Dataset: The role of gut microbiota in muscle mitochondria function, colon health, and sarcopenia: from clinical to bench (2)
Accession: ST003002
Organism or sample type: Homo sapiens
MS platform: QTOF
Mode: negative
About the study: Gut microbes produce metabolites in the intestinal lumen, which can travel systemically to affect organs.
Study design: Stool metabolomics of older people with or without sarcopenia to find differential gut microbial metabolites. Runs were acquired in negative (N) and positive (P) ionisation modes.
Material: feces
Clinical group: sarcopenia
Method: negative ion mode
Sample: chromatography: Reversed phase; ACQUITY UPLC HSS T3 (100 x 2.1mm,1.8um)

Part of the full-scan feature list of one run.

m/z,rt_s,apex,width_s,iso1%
383.152,351,5.4e2,3,-
366.133,352,7.3e2,2,-
301.071,352,5.4e2,3,-
502.167,352,6.7e2,3,-
416.080,352,6.3e2,5,-
409.189,352,5.5e2,5,-
443.250,352,5.2e2,3,-
411.238,352,3.2e2,8,-
344.059,353,1.5e3,3,20
949.249,353,1.3e3,2,50
636.959,353,1.1e3,3,-
201.802,353,1.0e3,76,-
575.062,353,9.9e2,3,32
514.282,353,7.2e2,4,36
574.046,353,6.8e2,3,-
238.078,353,6.0e2,66,-
265.074,353,4.6e2,2,-
564.165,353,4.5e2,2,-
634.962,353,1.3e3,3,-
559.096,353,1.1e3,3,-
441.241,353,1.0e3,4,-
392.228,353,7.4e2,7,-
588.115,353,6.9e2,4,-
510.097,353,5.2e2,3,-
594.069,353,4.7e2,2,-
638.957,353,4.3e2,2,-
598.986,353,4.1e2,3,-
371.189,353,3.5e2,3,-
393.228,353,3.3e2,6,-
607.312,354,6.6e2,4,-
471.122,354,3.1e2,3,-
110.984,354,2.6e2,2,-
339.181,355,3.3e2,5,-
453.248,355,4.2e2,24,-
487.154,356,8.2e2,2,-
593.170,356,5.0e2,3,-
463.080,356,4.3e2,2,-
257.175,356,4.1e2,14,-
403.248,356,3.4e2,2,-
678.232,356,5.2e2,2,-
